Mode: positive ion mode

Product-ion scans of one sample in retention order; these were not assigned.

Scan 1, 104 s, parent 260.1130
103.0578:75 115.0583:219 127.0504:118 128.0514:117 130.0689:870 131.0709:137 142.0683:161 143.0770:999 144.0813:140 154.0686:582 155.0741:82 166.0711:96 182.0605:62 202.0845:82 204.0894:81 215.0882:72 216.0886:209 217.0949:280 230.1010:761 231.1074:313 232.1176:474 260.1100:84

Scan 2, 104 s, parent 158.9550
77.0393:418 79.0593:110 91.0578:63 102.0480:91 103.0545:329 104.1146:35 116.0677:66 118.9135:71 128.0525:31 128.0648:38 129.0614:163 130.0678:999 131.0737:66 133.1574:154 142.0783:35 144.0518:65

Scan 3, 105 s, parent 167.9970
65.0412:46 77.0420:70 86.0215:32 90.0384:77 91.0610:30 92.0497:118 93.0620:48 108.0034:154 109.0162:263 115.0571:49 116.0640:87 118.9215:36 124.0240:163 134.0082:62 135.0172:999 136.0245:316 140.9921:47 141.0776:88 167.9994:177

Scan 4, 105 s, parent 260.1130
115.0575:177 117.0614:42 127.0581:55 128.0542:81 130.0691:822 131.0726:83 142.0685:164 143.0773:999 144.0783:153 154.0695:547 155.0718:78 162.0612:50 182.0658:46 215.0970:56 216.0847:113 217.0925:223 230.1027:757 231.1080:248 232.1191:515 241.0938:62 242.0962:71 243.1080:42

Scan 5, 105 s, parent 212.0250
80.0519:38 92.0531:112 108.0063:118 109.0136:210 110.0214:54 122.0104:61 124.0261:238 134.0097:38 135.0177:672 136.0252:443 137.0281:34 140.0547:34 165.9826:258 167.9987:999 169.0018:89 169.9929:65 194.0170:53

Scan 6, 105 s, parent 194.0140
81.9877:101 89.0328:70 107.0511:138 108.0060:643 109.0124:164 116.0593:135 122.0112:718 124.0042:92 133.0215:101 135.0137:308 136.0260:513 137.0556:70 138.9553:194 138.9728:164 140.0457:72 151.0839:67 165.9829:999 166.9824:218 167.9793:149 168.0022:225 168.9984:83 194.0158:502

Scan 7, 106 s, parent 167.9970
65.0404:72 77.0396:56 84.9315:33 89.9441:75 92.0507:60 107.0044:35 108.0081:53 109.0131:388 110.0098:35 110.0222:156 112.0153:56 124.0238:137 126.0210:34 127.0499:42 134.0094:66 135.0189:999 136.0273:161 136.0558:47 137.0134:52 141.0721:34 166.0730:54 167.9931:107

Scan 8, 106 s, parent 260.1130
91.0579:63 115.0583:134 117.0619:85 127.0561:63 128.0550:95 130.0691:999 131.0733:97 142.0693:146 143.0770:974 144.0792:104 154.0688:552 155.0754:89 215.0918:84 216.0854:88 217.0922:234 230.1024:865 231.1058:259 232.1178:500 233.1207:63 242.1044:53 243.1090:53 260.1156:58

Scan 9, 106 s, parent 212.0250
92.0530:72 102.0375:33 108.0068:125 109.0133:179 110.0204:54 124.0239:184 135.0179:697 136.0243:381 165.9820:206 167.9979:999 169.0013:61 169.9940:51 194.0142:50

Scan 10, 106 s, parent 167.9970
65.0417:71 77.0436:88 80.0512:149 81.9878:67 85.0436:51 90.0365:94 92.0525:109 107.0593:65 108.0058:245 109.0137:240 110.0219:135 116.0534:59 116.0638:39 119.0874:35 124.0209:113 135.0192:999 136.0241:261 138.0222:88 139.9850:40 152.0623:46 154.0869:40 167.9989:191

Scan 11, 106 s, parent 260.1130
115.0573:171 127.0584:73 128.0533:58 130.0691:935 131.0728:96 142.0685:58 143.0777:999 144.0815:125 154.0701:510 155.0735:85 167.0688:48 203.0919:49 204.0872:89 215.0921:135 216.0857:75 217.0954:174 230.1023:702 231.1083:243 232.1156:336 233.1203:56 242.1044:46 260.1114:67

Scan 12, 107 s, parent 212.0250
92.0524:61 108.0054:96 109.0142:163 110.0220:71 122.0103:40 124.0250:143 135.0175:662 136.0251:339 165.9832:248 166.9885:38 167.9978:999 169.0012:76 169.9940:76 194.0171:30

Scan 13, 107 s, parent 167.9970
65.0418:190 66.0510:84 72.9420:49 74.0272:49 77.0414:100 79.0540:59 81.9921:55 91.0399:76 92.0667:143 96.0099:53 108.0064:409 109.0137:385 110.0165:51 115.0566:115 117.0573:86 124.0262:487 135.0167:999 136.0224:360 137.0286:57 140.0466:57 141.0632:65 167.9947:305

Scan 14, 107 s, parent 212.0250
80.0522:32 92.0549:64 108.0069:97 109.0139:156 110.0220:73 122.0091:60 124.0242:184 135.0179:602 136.0246:391 165.9827:215 166.9858:39 167.9980:999 168.9994:58 169.9944:49 194.0156:51

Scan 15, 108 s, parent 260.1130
115.0593:107 127.0553:80 128.0537:72 129.0572:64 130.0682:886 142.0708:56 143.0776:999 144.0806:186 154.0703:519 155.0742:66 202.0831:73 204.0987:60 215.0865:52 216.0852:76 217.0961:289 218.0958:63 230.1012:619 231.1086:255 232.1197:331 241.0979:87 243.1099:82 260.1127:64

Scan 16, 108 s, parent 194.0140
77.0420:176 78.9885:200 95.0925:87 107.0516:999 108.0071:270 109.0121:280 110.0598:393 115.0581:533 119.0709:466 120.0835:90 122.0035:516 135.0214:156 135.0496:226 136.0246:423 138.9533:396 140.0567:396 156.9586:127 162.0389:270 165.9860:236 167.0684:250 167.9820:123 180.0214:250

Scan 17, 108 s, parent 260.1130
91.0579:137 107.0537:115 115.0593:161 118.9264:135 127.0573:131 128.0573:99 130.0692:908 142.0706:115 143.0779:999 144.0792:122 154.0699:604 155.0717:100 202.0853:114 204.0779:120 215.0921:233 216.0849:157 217.0919:135 218.0995:88 230.1017:641 231.0954:99 231.1089:303 232.1178:415

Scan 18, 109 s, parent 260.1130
84.0469:116 107.0577:113 115.0549:119 117.0555:79 120.0498:112 128.0521:87 130.0695:788 136.0840:91 136.9398:94 143.0765:999 144.0808:191 154.0678:548 181.9247:94 183.0691:113 202.0801:110 215.0939:136 217.0964:139 230.1066:954 231.1106:430 232.1204:310 242.1132:93 258.0909:133

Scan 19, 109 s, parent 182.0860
78.0476:80 80.9759:928 91.0588:999 92.0636:180 97.9617:124 98.9874:514 99.9706:61 103.0592:63 107.0520:134 109.0597:68 110.0258:90 115.0510:58 119.0507:244 120.0492:144 127.0588:61 136.0795:68 137.0853:63 139.0548:63 141.0752:202 154.0672:105 155.0903:112 166.0797:190

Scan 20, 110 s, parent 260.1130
90.0533:87 91.0584:102 115.0572:242 118.9247:195 130.0682:999 136.9338:170 143.0784:659 154.0675:300 156.0879:81 185.0794:66 200.9338:73 202.0807:109 203.1026:86 204.0854:89 215.0934:127 217.0905:86 229.0876:71 230.0903:111 230.0979:163 230.1087:192 231.1067:263 232.1168:193

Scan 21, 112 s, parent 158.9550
77.0418:270 79.0564:74 89.0370:265 91.0611:174 92.0544:243 102.0473:124 103.0566:222 105.0539:55 115.0508:55 115.0597:88 117.0623:67 117.0745:60 120.0424:155 121.0511:52 126.8856:150 128.0727:62 129.0590:126 130.0683:999 131.0706:141 132.0566:62 140.0563:55 144.0516:114

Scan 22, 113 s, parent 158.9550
65.0501:58 77.0422:482 78.0415:67 78.0508:60 79.0567:112 89.0436:140 92.0506:114 102.0534:78 103.0583:167 104.0613:109 115.0637:58 117.0650:58 128.0528:450 129.0645:62 130.0691:999 131.0724:299 132.0861:54

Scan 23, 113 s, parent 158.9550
76.0324:57 77.0417:244 89.0401:102 92.0464:74 92.0587:55 102.0536:69 103.0561:180 104.0516:52 115.0601:62 117.0570:109 120.0545:214 128.0542:169 128.0637:112 129.0627:176 130.0685:999 131.0730:164 144.0479:59

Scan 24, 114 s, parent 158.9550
77.0421:359 78.0435:84 91.0547:198 91.8664:80 101.0417:143 102.0475:122 103.0593:435 104.0450:101 104.0644:108 105.0756:115 116.0536:94 117.0584:178 117.0737:94 128.0565:303 129.0551:80 130.0697:999 131.0713:296 131.0893:90 134.8986:185

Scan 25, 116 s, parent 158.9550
77.0426:259 89.0342:56 89.0421:93 102.0539:41 103.0557:204 104.0622:86 105.0333:184 113.0407:41 115.0605:36 116.0480:46 128.0511:56 128.0723:41 129.0592:43 130.0711:999 131.0752:133

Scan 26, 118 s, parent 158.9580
72.9394:84 75.0220:53 77.0409:345 89.0388:60 89.0480:57 91.0587:153 102.0486:105 103.0490:128 103.0594:308 105.0382:55 106.0685:57 115.0626:108 116.0546:199 116.0709:53 117.0636:55 128.0493:72 128.0635:67 129.0699:69 130.0687:999 131.0746:55 135.8237:55

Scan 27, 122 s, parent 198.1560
71.9346:47 74.9391:63 81.0761:57 91.0574:93 94.9708:49 115.0578:51 118.9268:57 120.9506:165 121.9564:51 124.9572:80 128.0662:57 138.9561:999 139.0476:57 139.9500:70 140.9617:237 142.0877:55 156.9684:195 157.0250:51 167.0708:59 168.0919:59 170.0585:49 174.9801:53

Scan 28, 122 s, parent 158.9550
77.0432:178 78.9902:72 83.0555:51 99.1294:61 100.0788:50 100.9557:64 102.0537:48 103.0556:222 106.0766:68 116.0509:44 117.9400:40 128.0491:83 129.0703:42 130.0685:999 131.0728:46 142.0765:46 156.0545:70

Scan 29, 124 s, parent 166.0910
65.0426:53 77.0409:238 78.0471:51 83.9311:138 84.9302:67 93.0702:171 93.0782:78 96.0721:98 98.1204:67 102.0410:58 103.0593:999 104.0672:73 108.0560:55 115.0535:51 118.0703:124 120.0799:53 120.0931:124 121.0916:91 124.0888:138 134.9037:62 139.0605:51 152.0668:51

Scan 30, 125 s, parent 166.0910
51.0294:36 77.0412:288 78.0436:35 89.0446:34 91.0578:340 92.0512:36 92.0626:31 93.0749:64 102.0474:57 103.0563:999 104.0609:73 113.0414:31 120.0849:548 121.0909:40 163.0602:61 164.0741:35
